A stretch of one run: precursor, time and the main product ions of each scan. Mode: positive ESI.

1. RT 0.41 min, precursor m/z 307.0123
112.8969 [2] 136.9411 [1] 166.9521 [2] 167.0851 [2] 188.0670 [1] 201.0506 [2] 208.9711 [1] 225.0291 [1] 225.0504 [1] 225.0981 [4] 249.0962 [1] 265.0230 [1] 272.1499 [1] 307.0137 [100]

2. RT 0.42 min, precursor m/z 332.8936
136.9404 [100] 168.9487 [3] 234.9168 [90] 251.0241 [3] 251.1283 [2] 301.1255 [3] 332.8934 [37]

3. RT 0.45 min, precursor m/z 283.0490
102.9682 [2] 107.0847 [2] 114.9617 [6] 119.0494 [2] 135.0804 [3] 136.0821 [3] 151.0809 [2] 171.0216 [2] 223.0999 [4] 248.1349 [3] 250.9708 [3] 265.1757 [3] 266.1704 [3] 283.0511 [100]

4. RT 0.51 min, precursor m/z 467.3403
201.1646 [5] 321.2608 [5] 337.0276 [5] 338.0226 [7] 339.2666 [13] 393.0802 [4] 394.0883 [13] 396.2852 [4] 409.1574 [13] 414.3025 [100] 432.3138 [37] 450.1488 [14] 450.3199 [57] 467.3343 [19]

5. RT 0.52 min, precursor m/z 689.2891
119.0877 [3] 275.1783 [5] 303.1472 [7] 388.1947 [4] 409.1624 [68] 415.2151 [4] 425.1374 [100] 427.1382 [10] 432.2431 [3] 433.2352 [2] 437.1954 [53] 453.1693 [68] 454.1688 [7] 455.1601 [5]

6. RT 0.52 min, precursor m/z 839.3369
425.1365 [47] 453.1669 [100] 839.3399 [12]

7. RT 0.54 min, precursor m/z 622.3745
121.0672 [2] 208.1338 [8] 208.1727 [5] 208.2047 [2] 219.1755 [48] 387.1820 [19] 404.1918 [3] 415.2128 [5] 437.1899 [4] 438.2000 [2] 453.1663 [2] 454.1644 [3] 605.2427 [5] 622.3773 [100]

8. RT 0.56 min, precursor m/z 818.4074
119.0860 [11] 135.0810 [3] 267.1228 [2] 281.1383 [6] 387.1806 [29] 404.2072 [18] 415.2116 [100] 432.2382 [49] 818.4102 [25]

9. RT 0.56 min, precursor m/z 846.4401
119.0857 [14] 135.0808 [6] 281.1387 [15] 295.1180 [5] 397.2017 [5] 415.2104 [100] 432.2370 [50] 846.4391 [16]

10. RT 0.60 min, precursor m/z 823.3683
409.1598 [22] 437.1917 [100] 453.1678 [3] 823.3630 [31]

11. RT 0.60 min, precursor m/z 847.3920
119.0859 [16] 120.0893 [6] 135.0807 [6] 281.1385 [12] 282.1415 [6] 295.1173 [4] 397.2000 [3] 398.2035 [3] 415.2097 [100] 416.2142 [97] 432.2364 [47] 433.2411 [46]

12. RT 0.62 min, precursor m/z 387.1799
93.0719 [2] 102.1288 [3] 105.0713 [54] 119.0495 [2] 121.0650 [11] 129.0543 [2] 133.0648 [2] 147.0656 [2] 175.0154 [17] 231.0785 [3] 267.1209 [5] 275.0701 [6] 331.1291 [42] 387.1849 [100]

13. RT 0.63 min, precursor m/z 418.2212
92.0579 [2] 119.0860 [44] 120.0894 [47] 121.0924 [14] 122.0975 [2] 133.0652 [2] 134.0692 [1] 135.0820 [4] 136.0831 [4] 137.0841 [1] 283.1456 [3] 400.2177 [2] 401.2019 [3] 418.2201 [100]

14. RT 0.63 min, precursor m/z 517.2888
60.0832 [2] 101.1078 [4] 102.1286 [100] 103.0867 [5] 103.1319 [26] 416.2154 [3]

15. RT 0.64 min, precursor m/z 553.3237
97.0781 [3] 139.0459 [3] 139.0865 [5] 139.1228 [100] 437.1852 [8] 437.2132 [5] 453.1655 [21] 455.1637 [33] 491.1313 [13] 509.1174 [4] 517.4103 [3] 518.3934 [16] 536.4142 [3] 553.3262 [83]

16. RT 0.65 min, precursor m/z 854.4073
437.1934 [50] 438.1969 [100] 439.1999 [100] 440.2026 [54] 837.3973 [3] 854.4063 [86]

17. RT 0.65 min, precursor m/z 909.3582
437.1910 [77] 453.1690 [11] 495.1534 [100] 909.3530 [55]

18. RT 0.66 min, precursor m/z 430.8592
119.0867 [13] 133.0657 [100] 135.0826 [8] 264.1305 [7] 279.1248 [21] 280.1282 [6] 297.1342 [81] 377.2831 [4] 395.2935 [23] 396.1839 [5] 396.1981 [4] 413.3085 [10] 414.1994 [26] 415.2101 [15]

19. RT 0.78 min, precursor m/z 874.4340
119.0858 [10] 147.1175 [2] 281.1415 [4] 415.2118 [48] 429.2295 [3] 432.2383 [6] 437.1935 [3] 438.1890 [3] 443.2069 [62] 459.1745 [13] 459.3060 [3] 460.1824 [9] 460.2639 [100] 874.4441 [13]

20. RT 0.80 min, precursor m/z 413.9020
107.0867 [4] 119.0859 [74] 129.0558 [3] 133.0645 [8] 135.0802 [14] 157.0993 [3] 159.1162 [2] 199.1110 [4] 207.1014 [5] 217.1224 [3] 247.1346 [3] 261.1128 [4] 263.1272 [40] 397.2010 [100]

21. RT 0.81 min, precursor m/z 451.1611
117.0089 [2] 165.0313 [3] 175.0150 [5] 275.0741 [3] 321.0302 [3] 331.1302 [23] 339.0383 [2] 377.0880 [8] 387.1949 [8] 391.1638 [2] 395.1010 [25] 433.1551 [10] 434.1602 [2] 451.1616 [100]

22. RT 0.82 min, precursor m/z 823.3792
407.1816 [3] 408.1849 [4] 409.1722 [33] 437.1934 [100] 438.1973 [9] 439.1998 [6] 453.1646 [6] 454.1739 [3] 455.1688 [7] 823.3777 [60]

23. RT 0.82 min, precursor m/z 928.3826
100.1144 [3] 415.2080 [8] 453.1555 [9] 454.1612 [7] 513.1766 [29] 514.1265 [4] 514.1818 [28] 514.3129 [100] 530.2113 [2] 868.3615 [37] 928.3856 [41]

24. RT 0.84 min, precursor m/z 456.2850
59.0642 [6] 88.1140 [36] 119.0866 [3] 156.1389 [2] 261.1120 [1] 263.1286 [1] 375.3286 [3] 385.3090 [4] 397.2004 [2] 403.3220 [8] 421.3298 [13] 439.2538 [1] 439.3393 [10] 456.2796 [100]

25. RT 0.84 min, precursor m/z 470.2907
74.0983 [19] 89.0628 [10] 101.1104 [5] 102.1296 [59] 133.0875 [17] 177.1120 [9] 221.1431 [6] 283.1888 [5] 327.2008 [54] 389.3384 [14] 399.3215 [7] 417.3367 [21] 435.3474 [22] 453.3454 [100]

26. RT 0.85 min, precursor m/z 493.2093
97.0769 [6] 165.0326 [3] 175.0162 [5] 275.0638 [4] 331.1330 [31] 339.0378 [5] 377.0900 [13] 387.1934 [15] 395.1035 [33] 433.1540 [18] 451.1662 [90] 475.3790 [5] 476.3020 [3] 493.2125 [100]

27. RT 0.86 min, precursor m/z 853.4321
437.1932 [66] 438.1973 [100] 439.2003 [67]

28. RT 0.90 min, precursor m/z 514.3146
83.0874 [2] 88.1141 [1] 100.1140 [23] 119.0864 [9] 133.0848 [1] 135.0819 [2] 281.1380 [2] 371.2253 [1] 413.1969 [1] 415.2111 [19] 454.1612 [1] 497.2504 [1] 497.3698 [4] 514.3168 [100]

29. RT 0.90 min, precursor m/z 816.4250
119.0866 [10] 133.0646 [12] 251.1281 [43] 263.1333 [3] 281.1407 [8] 385.1996 [36] 402.2288 [28] 415.2103 [100] 419.1830 [5] 420.1872 [5] 432.2389 [33] 439.2419 [6] 474.2767 [8] 816.4249 [31]

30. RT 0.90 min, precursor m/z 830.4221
119.0861 [16] 281.1346 [7] 343.1269 [10] 346.0058 [5] 397.2025 [16] 398.2070 [20] 399.1980 [76] 414.2270 [20] 415.2148 [100] 416.2217 [57] 417.2194 [8] 432.2382 [31] 438.1936 [5] 830.4246 [57]

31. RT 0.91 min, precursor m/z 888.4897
119.0865 [19] 261.1126 [30] 263.1286 [28] 305.1677 [4] 397.2023 [11] 415.2126 [23] 432.2375 [13] 438.1920 [3] 439.2479 [86] 456.2742 [8] 457.2564 [20] 473.2701 [7] 474.2836 [100] 888.4882 [59]

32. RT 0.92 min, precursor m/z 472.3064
74.0995 [3] 88.0787 [6] 88.1135 [61] 102.1290 [2] 133.0651 [5] 153.0878 [2] 303.1650 [4] 391.3715 [5] 401.3409 [2] 419.3582 [3] 437.3213 [2] 437.3584 [2] 455.3559 [13] 472.3048 [100]

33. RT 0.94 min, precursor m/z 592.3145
88.1132 [23] 178.1216 [1] 196.1463 [1] 327.2056 [1] 395.0993 [1] 451.1645 [1] 495.3968 [4] 512.4154 [14] 519.1880 [1] 532.2891 [1] 532.3458 [1] 547.2864 [1] 590.4429 [1] 592.3163 [100]

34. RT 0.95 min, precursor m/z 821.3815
407.1826 [90] 423.1573 [4] 437.1931 [100] 453.1682 [12] 479.2416 [8] 821.3815 [52]

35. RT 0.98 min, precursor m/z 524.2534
331.1287 [12] 339.0397 [3] 377.0903 [8] 387.1943 [6] 395.1006 [42] 433.1544 [6] 451.1633 [100] 507.2246 [10] 524.2549 [28]

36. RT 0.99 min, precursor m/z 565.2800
59.0638 [26] 109.0767 [9] 123.0933 [10] 382.2497 [10] 443.3228 [16] 449.1577 [12] 487.2982 [11] 505.1265 [12] 505.2185 [14] 505.3185 [60] 506.2338 [100] 509.2244 [10] 548.2527 [13] 548.3066 [10]

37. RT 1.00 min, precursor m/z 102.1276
58.0686 [2] 60.0481 [55] 60.0849 [28] 74.0997 [1] 102.1296 [100]

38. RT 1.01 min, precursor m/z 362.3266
88.1159 [3] 105.0317 [2] 163.0753 [3] 164.0798 [6] 165.0795 [5] 256.2660 [3] 300.2909 [30] 301.0138 [4] 313.2034 [6] 321.2404 [4] 327.2493 [5] 345.1691 [2] 345.2268 [4] 362.3241 [100]

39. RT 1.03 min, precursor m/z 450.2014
119.0853 [29] 135.0769 [5] 147.1186 [2] 166.0793 [3] 316.1022 [5] 392.1649 [5] 397.3042 [10] 397.3246 [2] 414.3506 [3] 415.3156 [4] 433.1717 [100] 433.2535 [2] 433.3254 [5] 450.2029 [17]

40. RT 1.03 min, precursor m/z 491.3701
59.0623 [4] 104.1092 [3] 371.2145 [2] 377.2661 [2] 387.2570 [5] 403.3615 [2] 413.3350 [3] 431.2296 [2] 431.3666 [2] 432.2171 [26] 455.3574 [5] 456.3402 [2] 473.3671 [14] 491.3651 [100]

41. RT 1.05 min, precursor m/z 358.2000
59.0632 [7] 88.1133 [8] 173.1310 [17] 229.0427 [7] 256.9630 [15] 281.2096 [6] 285.1185 [9] 313.1380 [12] 323.2828 [7] 341.0941 [100] 341.1813 [8] 341.2234 [6] 341.3054 [5] 358.1998 [45]

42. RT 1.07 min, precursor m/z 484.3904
88.1135 [71] 89.0602 [6] 133.0874 [8] 177.1110 [4] 327.2031 [20] 389.3396 [6] 395.3274 [6] 403.3564 [32] 413.3424 [19] 421.3680 [11] 431.3523 [58] 449.3619 [40] 467.3681 [77] 484.3844 [100]

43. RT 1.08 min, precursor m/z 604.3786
59.0627 [5] 88.1149 [9] 100.1138 [15] 102.1297 [9] 177.1304 [14] 207.1004 [15] 263.1638 [26] 475.2368 [25] 531.2507 [6] 531.3174 [9] 544.2994 [9] 569.4126 [16] 569.4483 [7] 604.3823 [100]

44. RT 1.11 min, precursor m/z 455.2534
59.0639 [43] 151.1143 [1] 319.2731 [1] 391.3575 [2] 401.3464 [2] 419.3539 [3] 437.3566 [2] 438.3557 [1] 455.2523 [100]

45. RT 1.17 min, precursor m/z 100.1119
53.0409 [2] 55.0575 [80] 58.0696 [4] 59.0636 [2] 83.0881 [85] 100.1147 [100]

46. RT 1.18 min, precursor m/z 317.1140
95.0829 [4] 98.9750 [3] 109.1035 [6] 196.9273 [4] 246.2303 [14] 256.2284 [5] 256.9640 [20] 264.2411 [28] 281.2436 [6] 282.2514 [50] 299.2711 [3] 300.2082 [4] 300.2596 [30] 317.1170 [100]

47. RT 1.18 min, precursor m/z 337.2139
59.0640 [54] 95.0976 [4] 99.0916 [5] 127.0839 [6] 133.0659 [15] 133.0786 [5] 144.0924 [6] 159.1192 [12] 187.1139 [12] 216.9483 [5] 236.1518 [4] 279.0980 [21] 283.1605 [6] 337.2152 [100]

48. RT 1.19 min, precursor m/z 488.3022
119.0856 [51] 133.0652 [23] 135.0825 [17] 249.1098 [31] 281.1366 [10] 359.1985 [10] 407.3676 [9] 415.2104 [90] 417.3711 [18] 435.3761 [12] 453.3676 [9] 471.2740 [55] 471.3366 [28] 488.3035 [100]

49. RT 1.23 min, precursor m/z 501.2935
59.0632 [20] 119.0814 [2] 135.0785 [1] 249.1189 [1] 283.1737 [1] 375.9760 [1] 433.1248 [2] 442.2730 [1] 448.3536 [1] 458.2302 [3] 471.2210 [1] 501.2958 [100]

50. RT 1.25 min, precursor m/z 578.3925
104.1075 [2] 184.0732 [14] 502.3276 [7] 520.3400 [100] 578.3942 [16]

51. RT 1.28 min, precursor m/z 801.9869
483.2502 [18] 520.3193 [3] 520.3412 [7] 542.3207 [100] 543.3230 [9] 558.2918 [2] 566.3170 [3] 801.9855 [34]

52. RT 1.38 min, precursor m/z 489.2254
59.0630 [28] 105.0712 [6] 120.0889 [3] 267.1747 [2] 383.1456 [2] 392.3571 [3] 409.3712 [3] 416.2197 [10] 418.3714 [3] 431.1810 [6] 433.1282 [2] 471.3265 [3] 472.2793 [10] 489.2250 [100]

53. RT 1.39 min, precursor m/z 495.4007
93.0725 [4] 104.1137 [4] 184.0706 [22] 185.0758 [3] 267.1641 [19] 431.3776 [7] 437.1947 [4] 441.3612 [13] 453.1345 [3] 453.1526 [6] 454.1610 [100] 459.3894 [13] 477.3141 [10] 477.3945 [19]

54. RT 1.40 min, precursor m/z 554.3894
184.0732 [41] 478.3286 [4] 496.3394 [100] 519.4036 [3] 537.4170 [3] 554.3923 [19]

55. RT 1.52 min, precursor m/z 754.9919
104.1087 [3] 184.0737 [7] 459.2482 [16] 478.3290 [5] 496.3397 [75] 497.3427 [8] 518.3220 [100] 519.3267 [10] 754.9906 [20]

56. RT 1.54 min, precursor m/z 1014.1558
104.1082 [2] 459.2491 [25] 460.2518 [9] 496.3394 [3] 518.3206 [100] 519.3251 [50] 1014.1514 [67]

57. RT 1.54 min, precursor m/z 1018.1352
104.1092 [1] 184.0733 [3] 478.3282 [1] 496.3396 [6] 497.3483 [2] 518.3197 [1] 522.3550 [4] 523.3575 [1] 941.5013 [1] 955.5037 [1] 1014.6556 [1] 1018.1310 [100]

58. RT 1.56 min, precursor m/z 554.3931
104.1080 [3] 184.0737 [13] 478.3312 [8] 496.3399 [100] 554.3920 [13]

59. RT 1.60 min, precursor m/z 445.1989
131.0848 [5] 159.0810 [5] 177.0642 [4] 205.0387 [16] 215.1444 [15] 223.0545 [41] 241.0621 [5] 257.0313 [7] 271.2083 [8] 279.1129 [32] 316.1764 [4] 333.0605 [17] 335.1776 [24] 389.1253 [100]

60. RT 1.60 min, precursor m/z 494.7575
88.1133 [73] 117.0076 [25] 183.0430 [100] 184.0454 [21] 184.0684 [21] 228.9952 [47] 351.1338 [29] 380.1213 [61] 435.1872 [49] 435.2843 [49] 436.1667 [49] 478.2270 [34] 478.2379 [77] 478.3159 [51]

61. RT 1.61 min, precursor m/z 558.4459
89.0617 [2] 133.0867 [4] 134.0895 [1] 177.1116 [2] 178.1156 [2] 281.2494 [3] 317.2726 [2] 371.2283 [4] 372.2335 [12] 373.2346 [14] 505.4180 [4] 523.4311 [14] 541.4387 [13] 558.4496 [100]

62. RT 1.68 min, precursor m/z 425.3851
89.0612 [20] 90.0645 [5] 133.0867 [25] 134.0897 [10] 151.0977 [4] 177.1121 [7] 178.1186 [5] 195.1234 [4] 221.1440 [2] 239.1501 [100] 240.1532 [76] 407.3362 [3] 408.2644 [2] 408.3415 [82]

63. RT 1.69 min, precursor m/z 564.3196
88.1136 [26] 119.0858 [3] 133.0641 [2] 279.1236 [3] 339.2504 [5] 340.2531 [7] 413.1938 [7] 435.1619 [3] 477.2239 [3] 529.4287 [5] 547.2667 [11] 547.3383 [2] 547.4358 [2] 564.3187 [100]

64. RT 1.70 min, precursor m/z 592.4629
59.0634 [3] 102.1295 [5] 209.1533 [3] 277.2161 [22] 279.2328 [56] 295.2287 [4] 449.3653 [4] 461.3634 [5] 463.3805 [10] 532.3375 [5] 534.3505 [3] 539.4495 [11] 557.4569 [100] 575.4669 [12]

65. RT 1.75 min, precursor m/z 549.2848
59.0630 [11] 104.1073 [1] 119.0886 [1] 133.0657 [1] 184.0739 [7] 185.0770 [2] 235.1492 [1] 435.1656 [1] 437.1970 [4] 490.2426 [2] 491.2373 [1] 504.3462 [1] 531.3657 [1] 549.2870 [100]

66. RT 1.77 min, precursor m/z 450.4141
88.1137 [76] 303.2398 [3] 379.2935 [2] 387.3194 [3] 397.3119 [4] 415.3260 [8] 432.3608 [4] 433.1541 [26] 433.2015 [4] 433.2314 [2] 433.3071 [3] 433.3225 [2] 433.3427 [2] 450.4170 [100]

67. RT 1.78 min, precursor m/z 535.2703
59.0634 [11] 104.1078 [3] 119.0848 [4] 255.1541 [8] 384.1938 [2] 435.1680 [5] 464.3589 [3] 476.2853 [5] 477.1683 [3] 500.3701 [3] 504.3377 [2] 518.2578 [23] 518.3815 [6] 535.2766 [100]

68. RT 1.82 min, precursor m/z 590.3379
100.1125 [5] 183.0417 [4] 184.0732 [3] 229.0025 [19] 379.1108 [5] 435.1712 [90] 473.2613 [3] 491.2346 [25] 493.4096 [3] 510.4396 [8] 532.3388 [7] 555.4422 [5] 573.4503 [5] 590.3346 [100]

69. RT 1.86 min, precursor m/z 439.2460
119.0857 [2] 133.0653 [3] 135.0810 [6] 159.1175 [2] 161.1338 [3] 207.1020 [4] 263.1281 [4] 305.1786 [3] 319.1957 [100] 320.2000 [3] 379.2157 [16] 404.3235 [2] 422.3549 [2] 439.2471 [66]

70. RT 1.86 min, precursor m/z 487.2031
149.1009 [1] 219.0548 [13] 280.9969 [1] 353.1297 [8] 406.3667 [1] 427.2649 [1] 428.2841 [3] 434.3651 [1] 443.3148 [1] 443.3505 [1] 469.3011 [1] 470.2671 [1] 470.3847 [1] 487.2003 [100]

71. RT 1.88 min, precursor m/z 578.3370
88.1134 [28] 184.0705 [1] 228.9993 [1] 298.2753 [2] 379.1114 [1] 393.0864 [1] 435.1743 [7] 449.1493 [1] 457.2062 [2] 491.2318 [1] 520.3320 [1] 560.4749 [1] 561.3780 [1] 578.3388 [100]

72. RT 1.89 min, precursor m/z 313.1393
65.0420 [4] 91.0558 [98] 149.0236 [100] 171.0847 [3] 184.1008 [11] 205.0863 [57] 219.1355 [4] 220.1239 [43] 235.1500 [35] 239.0650 [8] 253.2172 [5] 254.1501 [5] 296.1690 [4] 296.1933 [4]

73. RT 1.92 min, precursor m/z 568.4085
104.1090 [3] 184.0739 [12] 492.3441 [7] 510.3564 [100] 568.4103 [17]

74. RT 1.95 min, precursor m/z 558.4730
207.1741 [14] 225.1847 [20] 245.2265 [13] 261.2066 [21] 263.2379 [28] 281.2477 [100] 299.2586 [26] 317.2689 [64] 417.3032 [9] 487.4146 [10] 505.4242 [67] 523.4361 [90] 541.4473 [48] 558.4667 [72]

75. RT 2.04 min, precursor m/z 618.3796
88.1137 [62] 119.0863 [2] 531.2731 [6] 616.4056 [2] 618.3766 [100]

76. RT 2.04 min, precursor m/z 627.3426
97.0765 [45] 139.1254 [7] 184.0727 [2] 293.2162 [2] 505.1254 [2] 509.1827 [7] 509.3022 [2] 530.0881 [3] 564.3769 [2] 567.3339 [2] 595.4154 [2] 609.2466 [2] 610.2581 [3] 627.3409 [100]

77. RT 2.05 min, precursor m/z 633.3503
60.0851 [3] 100.1115 [2] 101.1102 [5] 102.1292 [100] 103.0876 [5] 103.1319 [21] 119.0866 [2] 531.2627 [6] 533.2865 [4] 534.2867 [6] 571.1768 [2] 615.4367 [3] 616.1647 [5] 616.1875 [4]

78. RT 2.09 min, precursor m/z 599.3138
69.0471 [8] 111.0910 [3] 119.0860 [14] 133.0646 [4] 163.1127 [2] 219.1741 [17] 263.1274 [4] 307.1176 [3] 397.1995 [7] 411.1743 [3] 470.2309 [7] 526.2980 [3] 531.2737 [74] 599.3071 [100]

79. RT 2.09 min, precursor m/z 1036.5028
119.0856 [3] 307.1180 [2] 397.2004 [6] 411.1809 [3] 531.2736 [100] 548.2998 [45] 1036.5063 [32]

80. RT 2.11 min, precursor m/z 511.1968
184.0725 [4] 455.1370 [47] 493.3491 [1] 511.1988 [100]

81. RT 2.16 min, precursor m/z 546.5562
86.0974 [3] 146.9820 [26] 341.3057 [39] 363.2855 [2] 487.2795 [100] 544.6107 [2]

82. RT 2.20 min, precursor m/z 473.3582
59.0615 [4] 295.1933 [19] 353.1543 [7] 353.2375 [7] 355.2040 [1] 355.2164 [2] 377.1997 [1] 399.3085 [1] 413.2041 [1] 413.2622 [6] 413.2961 [1] 429.3747 [1] 438.3509 [1] 473.3569 [100]

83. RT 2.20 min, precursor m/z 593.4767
279.2287 [2] 295.1947 [3] 296.1998 [2] 403.3584 [2] 533.3460 [2] 539.4426 [3] 540.4493 [2] 552.2401 [2] 552.4357 [5] 557.4547 [5] 558.4614 [10] 575.4663 [13] 576.4675 [7] 593.4744 [100]

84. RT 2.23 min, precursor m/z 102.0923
60.0477 [100] 60.0840 [33] 102.0918 [25]

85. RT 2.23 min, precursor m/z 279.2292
67.0565 [3] 81.0711 [3] 95.0870 [3] 98.9760 [56] 121.0293 [4] 149.0232 [100] 158.9964 [31] 159.0338 [38] 173.0524 [7] 201.0468 [46] 205.0871 [8] 219.0546 [14] 219.0925 [10] 279.2305 [39]

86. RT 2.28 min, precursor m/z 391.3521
59.0634 [4] 71.0881 [4] 113.1339 [3] 121.0288 [2] 149.0236 [100] 167.0348 [13] 261.1499 [5] 279.1583 [11] 331.1468 [2] 391.3571 [19]

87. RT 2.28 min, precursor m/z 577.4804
185.1133 [3] 245.2287 [2] 263.2305 [3] 277.2209 [3] 375.3563 [3] 391.3586 [2] 435.3496 [6] 463.3775 [5] 521.2820 [3] 532.2953 [3] 541.4758 [2] 559.4701 [26] 560.3950 [3] 577.4797 [100]

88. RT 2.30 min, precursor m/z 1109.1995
104.1079 [2] 487.2774 [5] 530.3854 [2] 546.3506 [41] 547.3521 [5] 1048.7432 [1] 1049.7490 [1] 1069.7013 [3] 1069.7493 [3] 1070.7080 [2] 1078.1901 [8] 1078.7024 [2] 1085.6859 [1] 1109.1946 [100]

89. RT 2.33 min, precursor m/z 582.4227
104.1077 [3] 184.0736 [11] 506.3607 [8] 524.3715 [100] 582.4247 [14]

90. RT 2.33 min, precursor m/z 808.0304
487.2823 [20] 546.3553 [100] 547.3624 [7] 808.0333 [25]

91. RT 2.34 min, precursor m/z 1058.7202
487.2873 [2] 506.3646 [1] 524.3715 [13] 525.3686 [1] 526.3763 [1] 546.3556 [8] 1047.7362 [50] 1048.7385 [5] 1058.7217 [100]

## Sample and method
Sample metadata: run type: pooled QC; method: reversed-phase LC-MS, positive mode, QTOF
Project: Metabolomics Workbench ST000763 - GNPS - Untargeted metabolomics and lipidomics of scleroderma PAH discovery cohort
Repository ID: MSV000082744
